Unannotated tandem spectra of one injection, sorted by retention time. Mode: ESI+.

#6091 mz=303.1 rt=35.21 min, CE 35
139.1 (5), 168.1 (19), 241.2 (12), 247.2 (19), 269.3 (9), 285.3 (6), 287.1 (7), 288.1 (100), 289.1 (9), 303.1 (8)

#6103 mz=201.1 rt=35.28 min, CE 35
74.0 (8), 155.0 (4), 159.2 (4), 181.1 (50), 183.1 (100), 192.0 (6)

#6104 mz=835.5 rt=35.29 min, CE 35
299.3 (38), 313.4 (36), 574.9 (83), 575.7 (32), 592.5 (94), 691.2 (76), 693.7 (32), 721.6 (49), 772.4 (35), 782.8 (29), 787.2 (27), 800.0 (43), 817.2 (85), 818.6 (100)

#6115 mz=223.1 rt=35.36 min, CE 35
207.1 (100), 209.1 (18)

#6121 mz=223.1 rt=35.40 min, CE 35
207.1 (100), 209.1 (19)

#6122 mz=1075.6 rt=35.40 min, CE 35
387.4 (13), 411.5 (9), 447.0 (13), 481.4 (10), 511.2 (20), 734.9 (31), 750.4 (36), 776.2 (15), 827.1 (25), 928.5 (22), 994.6 (100), 1042.3 (19), 1058.0 (8)

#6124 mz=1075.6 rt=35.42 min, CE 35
425.4 (49), 571.1 (40), 583.4 (50), 727.1 (65), 728.3 (56), 729.1 (84), 747.0 (100), 748.0 (69), 749.0 (46), 765.8 (37), 912.1 (36), 927.1 (58), 928.0 (77), 929.0 (38)

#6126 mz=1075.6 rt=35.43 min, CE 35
437.5 (12), 446.9 (11), 739.4 (16), 751.5 (12), 775.8 (22), 788.2 (16), 878.2 (40), 911.3 (11), 920.7 (18), 926.5 (31), 991.8 (22), 1040.4 (100), 1043.7 (15), 1058.2 (44)

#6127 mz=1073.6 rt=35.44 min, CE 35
397.6 (45), 519.5 (58), 569.1 (30), 595.1 (49), 795.1 (51), 858.0 (51), 871.7 (46), 873.1 (39), 949.7 (38), 952.4 (30), 985.0 (95), 1001.8 (100), 1027.6 (68), 1029.5 (78)

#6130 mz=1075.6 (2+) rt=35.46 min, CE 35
425.4 (58), 571.0 (54), 583.3 (47), 588.9 (41), 727.2 (75), 728.2 (83), 729.2 (100), 746.4 (43), 747.0 (90), 747.9 (92), 748.9 (55), 927.1 (87), 928.1 (93), 929.1 (46)

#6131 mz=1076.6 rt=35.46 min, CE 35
539.3 (18), 729.0 (24), 748.5 (16), 751.1 (29), 780.2 (17), 896.4 (28), 913.4 (30), 929.1 (67), 999.9 (100), 1032.7 (32), 1040.0 (45), 1043.9 (29), 1048.5 (43), 1057.0 (23)

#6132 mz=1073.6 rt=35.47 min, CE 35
507.3 (18), 683.1 (24), 696.1 (50), 747.4 (39), 925.6 (41), 971.5 (100), 1053.4 (21), 1054.8 (42), 1055.8 (71)

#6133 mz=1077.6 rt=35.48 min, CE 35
649.8 (21), 779.6 (60), 811.0 (52), 829.1 (21), 850.5 (29), 913.6 (60), 915.5 (69), 931.4 (77), 950.4 (22), 1003.7 (40), 1006.1 (35), 1034.0 (26), 1041.3 (17), 1059.7 (100)

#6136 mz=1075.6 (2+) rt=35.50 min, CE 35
425.4 (59), 571.1 (50), 583.4 (37), 727.1 (48), 728.1 (52), 729.1 (100), 730.1 (37), 747.0 (99), 748.0 (62), 748.9 (51), 764.8 (38), 927.0 (63), 927.9 (68), 928.9 (38)

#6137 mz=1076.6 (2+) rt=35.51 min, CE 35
508.6 (13), 569.6 (15), 571.6 (31), 909.7 (12), 913.4 (14), 929.4 (46), 1004.4 (22), 1013.0 (40), 1055.7 (22), 1058.4 (48), 1156.5 (12), 1217.8 (58), 1265.1 (100), 1326.8 (42)

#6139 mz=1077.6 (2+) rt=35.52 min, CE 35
317.3 (33), 493.5 (20), 732.2 (82), 767.9 (35), 916.1 (15), 935.9 (65), 997.0 (33), 1005.3 (21), 1033.7 (100), 1059.0 (51), 1065.8 (46), 1149.6 (18), 1329.4 (36), 1927.8 (92)

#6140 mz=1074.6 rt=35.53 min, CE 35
914.4 (100)

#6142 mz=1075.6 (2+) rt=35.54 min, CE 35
425.3 (67), 571.2 (41), 583.3 (39), 727.1 (60), 728.3 (60), 729.2 (100), 736.1 (32), 737.2 (36), 747.1 (62), 748.0 (76), 748.9 (57), 927.3 (66), 928.1 (40), 929.0 (45)

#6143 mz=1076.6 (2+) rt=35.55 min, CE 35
425.5 (49), 445.5 (19), 590.8 (18), 620.3 (34), 683.1 (16), 729.3 (45), 784.5 (34), 810.7 (38), 928.9 (19), 973.7 (17), 1029.8 (80), 1031.3 (32), 1040.5 (37), 1057.5 (100)

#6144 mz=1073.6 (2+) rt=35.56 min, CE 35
893.6 (100)

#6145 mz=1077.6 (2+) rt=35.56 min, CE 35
401.4 (31), 425.3 (17), 431.4 (22), 493.2 (100), 556.4 (46), 749.4 (6), 918.4 (31), 961.5 (19), 1027.4 (41), 1033.7 (79), 1051.8 (47), 1061.3 (85), 1240.7 (41)

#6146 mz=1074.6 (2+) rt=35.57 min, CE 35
652.1 (90), 1030.6 (100)

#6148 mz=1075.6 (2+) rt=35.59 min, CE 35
425.4 (60), 569.0 (38), 570.3 (37), 571.1 (43), 583.3 (47), 727.1 (60), 728.1 (44), 729.1 (100), 747.1 (70), 748.0 (94), 749.0 (51), 926.9 (70), 928.0 (75), 929.0 (34)

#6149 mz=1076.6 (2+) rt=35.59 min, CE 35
447.6 (12), 494.9 (21), 729.0 (68), 846.0 (52), 856.8 (10), 891.7 (18), 902.3 (28), 913.2 (99), 952.4 (34), 971.6 (100), 987.5 (56), 1040.6 (48), 1044.7 (66), 1058.3 (78)

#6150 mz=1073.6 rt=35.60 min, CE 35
596.4 (41), 1001.7 (77), 1013.2 (77), 1054.7 (100)

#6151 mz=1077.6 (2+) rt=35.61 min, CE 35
316.7 (33), 431.2 (36), 493.3 (47), 655.4 (47), 669.6 (33), 699.7 (76), 875.6 (65), 932.8 (35), 1041.5 (62), 1059.5 (96), 1219.1 (33), 1298.6 (100), 1319.3 (38), 1455.7 (41)

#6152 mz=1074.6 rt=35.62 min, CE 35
354.6 (100), 544.2 (48)

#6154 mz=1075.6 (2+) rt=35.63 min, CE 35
425.4 (46), 569.0 (34), 571.0 (49), 582.9 (33), 589.0 (30), 727.1 (61), 728.3 (61), 729.2 (89), 747.0 (55), 748.0 (64), 749.1 (41), 927.1 (91), 928.0 (100), 929.2 (91)

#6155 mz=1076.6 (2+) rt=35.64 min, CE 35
401.5 (62), 451.0 (18), 570.2 (21), 590.9 (30), 627.5 (53), 729.2 (65), 868.0 (23), 893.1 (21), 914.7 (98), 929.4 (64), 991.4 (87), 1059.7 (100), 1217.9 (47), 1297.9 (80)

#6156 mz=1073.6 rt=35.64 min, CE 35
927.1 (54), 1009.5 (46), 1029.6 (100)

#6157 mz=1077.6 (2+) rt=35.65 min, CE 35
431.3 (26), 478.3 (34), 493.2 (91), 503.5 (67), 652.7 (48), 702.9 (25), 754.5 (23), 777.0 (94), 783.6 (34), 789.2 (53), 977.8 (65), 989.7 (39), 1059.7 (100), 1552.2 (36)

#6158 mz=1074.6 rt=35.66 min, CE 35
763.5 (31), 924.7 (40), 1053.3 (100)

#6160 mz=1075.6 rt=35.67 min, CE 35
425.4 (37), 569.1 (18), 571.1 (33), 583.3 (30), 589.0 (13), 727.1 (25), 728.3 (28), 729.2 (55), 746.8 (36), 748.0 (20), 748.9 (21), 927.1 (82), 928.1 (60), 929.1 (100)

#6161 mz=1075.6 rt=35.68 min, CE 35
405.6 (12), 425.5 (12), 570.2 (28), 571.1 (15), 590.9 (16), 641.1 (17), 729.3 (18), 767.7 (16), 910.9 (12), 929.2 (100), 944.5 (14), 992.1 (12), 1044.3 (19), 1056.7 (19)

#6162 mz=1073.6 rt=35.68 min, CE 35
567.6 (89), 891.1 (100)

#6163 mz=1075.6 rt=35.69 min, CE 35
731.6 (18), 734.5 (34), 752.6 (62), 772.6 (32), 783.4 (72), 801.4 (46), 831.7 (32), 915.5 (86), 955.8 (52), 991.4 (67), 1033.9 (100)

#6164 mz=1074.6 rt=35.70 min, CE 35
894.9 (100)

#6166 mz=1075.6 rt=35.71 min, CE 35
425.3 (45), 569.1 (16), 570.1 (15), 571.1 (36), 583.4 (36), 727.1 (27), 728.5 (38), 729.2 (51), 746.9 (39), 747.9 (23), 748.9 (26), 927.1 (70), 928.1 (68), 929.1 (100)

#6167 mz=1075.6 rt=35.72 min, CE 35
425.7 (38), 571.0 (48), 681.7 (15), 729.8 (11), 734.8 (17), 735.9 (10), 749.2 (60), 766.9 (18), 894.4 (13), 913.1 (11), 914.5 (18), 928.7 (43), 929.4 (100), 930.1 (16)

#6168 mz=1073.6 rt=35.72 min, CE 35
775.4 (100), 859.9 (49), 1056.9 (77)

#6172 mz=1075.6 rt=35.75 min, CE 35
425.4 (43), 569.3 (24), 570.3 (17), 571.1 (37), 583.4 (37), 727.1 (28), 728.2 (26), 729.2 (73), 747.0 (34), 747.9 (18), 749.0 (30), 927.1 (91), 928.2 (94), 929.1 (100)

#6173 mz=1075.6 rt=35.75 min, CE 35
367.5 (17), 425.5 (23), 583.4 (17), 727.4 (14), 729.2 (51), 737.4 (13), 749.0 (21), 766.9 (13), 813.9 (13), 833.9 (21), 913.2 (13), 929.3 (100), 999.6 (11), 1029.0 (14)

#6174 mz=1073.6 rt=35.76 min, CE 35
997.9 (100)

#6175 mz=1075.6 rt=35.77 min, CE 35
541.6 (56), 569.7 (68), 861.8 (75), 980.7 (100)

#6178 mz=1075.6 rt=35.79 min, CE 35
425.4 (37), 569.0 (20), 570.3 (17), 571.2 (34), 583.4 (37), 727.2 (28), 728.3 (23), 729.2 (65), 747.1 (33), 748.9 (28), 926.6 (21), 927.2 (70), 928.2 (58), 929.2 (100)

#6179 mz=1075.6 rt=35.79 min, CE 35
425.3 (100), 571.3 (62), 591.2 (17), 729.2 (74), 736.8 (45), 748.2 (34), 749.1 (19), 768.8 (25), 911.2 (18), 913.1 (52), 913.7 (16), 928.9 (93), 929.6 (25), 1057.5 (28)

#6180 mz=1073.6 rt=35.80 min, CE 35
565.1 (100), 842.2 (52)

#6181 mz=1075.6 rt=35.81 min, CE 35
591.5 (54), 812.7 (97), 931.7 (73), 989.1 (29), 1024.6 (100)

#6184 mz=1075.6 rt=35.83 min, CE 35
425.4 (34), 569.1 (19), 570.9 (41), 583.4 (30), 727.1 (31), 728.2 (20), 729.1 (64), 747.0 (42), 748.1 (19), 749.0 (25), 926.5 (16), 927.2 (66), 928.1 (63), 929.0 (100)

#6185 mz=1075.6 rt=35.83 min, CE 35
425.2 (14), 485.5 (14), 571.1 (46), 589.4 (6), 696.7 (5), 729.1 (56), 730.8 (6), 849.6 (7), 870.8 (6), 912.9 (18), 929.2 (100), 961.1 (8), 1007.1 (6), 1058.7 (6)

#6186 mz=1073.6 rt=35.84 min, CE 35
609.3 (53), 673.7 (15), 987.5 (100)

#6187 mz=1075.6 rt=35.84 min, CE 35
669.4 (52), 915.5 (13), 974.7 (100)

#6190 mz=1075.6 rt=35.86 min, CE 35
425.3 (36), 569.2 (16), 571.0 (29), 583.4 (33), 589.0 (16), 727.2 (31), 728.3 (23), 729.1 (55), 747.1 (30), 748.0 (14), 748.9 (24), 927.2 (81), 928.2 (54), 929.0 (100)

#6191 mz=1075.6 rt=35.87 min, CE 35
570.5 (66), 571.4 (48), 583.3 (52), 619.7 (21), 695.6 (22), 727.2 (24), 729.0 (22), 737.1 (32), 767.2 (35), 913.4 (25), 929.0 (100), 1055.8 (20), 1057.5 (23), 1061.8 (43)

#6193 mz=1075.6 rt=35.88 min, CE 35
401.3 (22), 431.1 (67), 442.6 (22), 676.1 (49), 680.9 (54), 940.2 (48), 1033.2 (100), 1041.6 (99)

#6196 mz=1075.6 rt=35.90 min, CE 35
425.3 (45), 569.0 (19), 571.0 (31), 583.4 (29), 591.0 (12), 727.2 (24), 728.2 (22), 729.2 (55), 746.5 (15), 747.2 (26), 748.9 (23), 927.1 (62), 928.1 (55), 929.2 (100)

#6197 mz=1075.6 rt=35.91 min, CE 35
425.2 (32), 456.4 (10), 571.0 (25), 583.5 (28), 670.3 (12), 728.7 (12), 729.4 (11), 749.2 (8), 783.3 (8), 894.9 (9), 912.9 (7), 929.2 (100), 1002.4 (10), 1051.4 (8)

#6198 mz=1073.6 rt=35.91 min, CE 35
765.2 (100)

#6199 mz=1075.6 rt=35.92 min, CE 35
355.3 (10), 411.4 (21), 605.7 (27), 769.6 (21), 773.4 (9), 780.8 (15), 809.2 (10), 931.5 (18), 949.3 (100), 1004.3 (12), 1032.6 (17), 1043.6 (6), 1059.0 (23)

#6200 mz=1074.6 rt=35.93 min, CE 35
940.2 (100)

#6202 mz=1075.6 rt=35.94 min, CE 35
425.4 (35), 570.4 (18), 571.1 (33), 583.4 (32), 727.2 (22), 728.3 (20), 729.1 (73), 747.1 (33), 748.1 (17), 749.0 (31), 926.6 (14), 927.2 (65), 928.3 (67), 929.1 (100)

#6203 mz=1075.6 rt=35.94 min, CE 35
405.2 (9), 425.4 (16), 551.2 (12), 570.5 (15), 583.6 (28), 728.3 (12), 729.2 (23), 730.0 (10), 737.2 (21), 747.0 (11), 749.1 (24), 913.2 (12), 929.1 (100), 1057.2 (19)

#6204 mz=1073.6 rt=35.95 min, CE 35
402.1 (13), 467.4 (10), 512.9 (12), 985.5 (16), 999.0 (15), 1001.7 (100)

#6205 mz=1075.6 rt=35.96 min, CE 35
334.1 (30), 411.1 (32), 722.7 (57), 765.4 (82), 767.2 (53), 789.3 (31), 815.4 (76), 832.9 (39), 903.7 (38), 970.4 (39), 971.8 (68), 1000.7 (45), 1008.8 (100), 1033.6 (53)

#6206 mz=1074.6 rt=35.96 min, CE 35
885.4 (100), 974.9 (53), 988.5 (28), 1003.1 (14)

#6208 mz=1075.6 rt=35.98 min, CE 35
425.5 (34), 569.2 (19), 570.3 (17), 571.1 (33), 583.4 (28), 727.3 (28), 728.4 (26), 729.2 (67), 747.0 (35), 748.2 (23), 749.2 (16), 927.1 (81), 928.2 (69), 929.2 (100)

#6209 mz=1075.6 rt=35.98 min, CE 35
425.6 (44), 571.2 (31), 583.3 (37), 729.3 (81), 743.6 (15), 748.9 (36), 821.2 (20), 863.4 (17), 912.8 (80), 929.1 (100), 1020.8 (19), 1021.4 (13), 1031.6 (57), 1057.2 (69)

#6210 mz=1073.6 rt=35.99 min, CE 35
508.4 (27), 619.1 (48), 623.1 (54), 688.3 (15), 726.8 (31), 734.8 (100), 889.5 (30), 925.4 (36), 928.4 (21), 988.3 (26), 999.8 (51), 1000.8 (84), 1001.7 (47), 1055.6 (56)

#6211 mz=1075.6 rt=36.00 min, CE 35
461.4 (25), 782.6 (35), 899.0 (54), 899.9 (63), 912.8 (28), 932.4 (34), 961.1 (73), 979.3 (74), 995.2 (32), 1012.3 (27), 1031.0 (46), 1035.6 (100), 1058.9 (71), 1060.3 (100)

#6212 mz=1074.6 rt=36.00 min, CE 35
415.4 (54), 505.4 (51), 748.3 (62), 796.1 (21), 912.5 (91), 1002.6 (100)

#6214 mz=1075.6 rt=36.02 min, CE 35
425.4 (35), 569.1 (13), 570.3 (12), 571.1 (33), 583.5 (33), 727.2 (25), 728.3 (23), 729.2 (57), 747.0 (28), 748.2 (19), 749.1 (17), 927.1 (67), 928.1 (64), 929.1 (100)

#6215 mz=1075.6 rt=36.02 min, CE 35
405.2 (28), 410.2 (29), 767.6 (34), 783.2 (30), 784.6 (22), 914.5 (40), 922.0 (67), 962.5 (30), 1003.8 (40), 1032.8 (52), 1044.5 (23), 1056.4 (79), 1057.6 (100), 1058.6 (97)

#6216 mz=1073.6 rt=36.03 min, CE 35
788.8 (47), 817.6 (69), 821.3 (31), 925.6 (45), 926.8 (64), 927.5 (64), 943.7 (33), 954.4 (40), 983.4 (29), 991.5 (76), 1029.5 (92), 1036.8 (53), 1054.0 (40), 1055.4 (100)

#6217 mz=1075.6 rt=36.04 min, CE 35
431.3 (14), 439.0 (27), 483.6 (25), 507.9 (17), 720.8 (26), 788.5 (51), 954.7 (21), 992.1 (33), 1010.8 (37), 1033.6 (100), 1057.6 (28), 1058.8 (47), 1059.5 (26), 1060.6 (29)

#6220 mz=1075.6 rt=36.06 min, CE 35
425.4 (35), 569.0 (18), 571.0 (30), 583.4 (30), 727.2 (30), 728.5 (26), 729.2 (55), 746.9 (26), 748.1 (20), 749.0 (21), 926.5 (14), 927.2 (64), 928.1 (49), 929.1 (100)

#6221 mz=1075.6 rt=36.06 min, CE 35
695.6 (42), 719.8 (49), 843.7 (23), 905.5 (39), 910.5 (58), 914.7 (100), 929.0 (36), 934.3 (29), 999.4 (42), 1004.3 (56), 1032.7 (29), 1055.7 (45), 1057.5 (26), 1058.3 (38)

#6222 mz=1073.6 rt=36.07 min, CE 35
529.3 (21), 540.1 (21), 632.9 (28), 728.1 (29), 778.4 (24), 799.6 (30), 897.8 (16), 946.8 (46), 975.2 (36), 1001.7 (55), 1027.1 (40), 1029.3 (100), 1054.8 (23), 1055.6 (49)

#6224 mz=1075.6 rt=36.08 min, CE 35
317.3 (43), 467.5 (20), 515.5 (19), 641.3 (45), 683.8 (48), 745.2 (58), 762.2 (60), 915.2 (35), 973.7 (66), 988.8 (37), 992.5 (81), 1001.6 (100), 1013.1 (83), 1033.9 (25)

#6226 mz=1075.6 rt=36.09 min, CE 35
425.4 (33), 569.0 (14), 571.0 (32), 583.3 (26), 727.3 (20), 728.3 (22), 729.2 (59), 746.6 (20), 747.2 (18), 748.0 (15), 748.9 (29), 927.1 (70), 928.2 (67), 929.2 (100)

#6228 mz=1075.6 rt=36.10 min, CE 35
433.5 (34), 798.7 (36), 805.8 (25), 807.5 (58), 855.7 (27), 859.9 (51), 884.6 (28), 888.3 (46), 991.5 (34), 1001.9 (31), 1011.2 (54), 1013.2 (30), 1018.0 (40), 1032.7 (100)

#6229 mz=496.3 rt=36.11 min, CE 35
184.1 (33), 478.5 (100)

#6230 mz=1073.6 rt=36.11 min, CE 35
729.6 (43), 811.3 (73), 832.1 (58), 841.4 (51), 907.8 (100), 927.8 (47), 985.7 (41), 987.5 (60), 1000.5 (66), 1001.9 (95), 1011.7 (66), 1029.6 (93), 1053.4 (45), 1055.4 (91)

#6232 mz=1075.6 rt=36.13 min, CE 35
425.4 (34), 568.9 (16), 570.1 (15), 571.1 (31), 583.5 (23), 727.2 (21), 728.3 (30), 729.2 (73), 747.1 (27), 748.1 (18), 749.0 (21), 927.1 (76), 928.3 (68), 929.1 (100)

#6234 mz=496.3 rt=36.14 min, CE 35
184.1 (30), 478.4 (100)

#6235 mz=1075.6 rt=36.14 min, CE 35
379.3 (30), 611.2 (48), 634.3 (33), 673.4 (100), 717.4 (18), 718.2 (68), 733.8 (15), 755.6 (20), 780.7 (70), 980.1 (74), 991.5 (25), 1013.4 (54), 1032.6 (34), 1036.6 (65)

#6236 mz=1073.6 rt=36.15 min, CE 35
456.7 (40), 507.3 (100), 549.1 (50), 592.8 (57), 619.4 (56), 694.5 (40), 797.8 (57), 855.1 (39), 887.9 (52), 897.3 (50), 927.3 (84), 997.5 (61), 1001.3 (49), 1029.7 (54)

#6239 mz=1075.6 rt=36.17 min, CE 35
511.2 (29), 583.5 (20), 649.8 (23), 679.5 (22), 733.2 (26), 766.3 (27), 793.3 (50), 800.7 (21), 928.4 (33), 1012.5 (33), 1031.7 (100), 1044.0 (47), 1049.6 (70), 1057.6 (48)

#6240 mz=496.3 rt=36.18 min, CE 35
184.1 (35), 478.4 (100)

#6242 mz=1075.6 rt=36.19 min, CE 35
653.5 (40), 657.5 (16), 795.6 (30), 874.2 (34), 885.1 (18), 896.6 (26), 914.1 (26), 930.3 (52), 993.0 (20), 1013.6 (41), 1030.2 (26), 1032.7 (100), 1044.2 (73), 1058.6 (19)

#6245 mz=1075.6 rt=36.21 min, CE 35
511.4 (8), 512.2 (7), 539.3 (19), 640.8 (9), 752.5 (9), 836.1 (13), 986.4 (7), 989.3 (21), 990.4 (27), 1012.4 (14), 1015.7 (9), 1029.8 (24), 1030.8 (15), 1031.6 (100)

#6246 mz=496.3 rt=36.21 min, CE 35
184.1 (30), 478.4 (100)

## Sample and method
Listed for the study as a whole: Medicago truncatula, blank sample
Mass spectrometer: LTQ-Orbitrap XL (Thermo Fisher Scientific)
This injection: treatment: 18O-labeled; tissue: shoot; cultivar: Jemalong A17
Data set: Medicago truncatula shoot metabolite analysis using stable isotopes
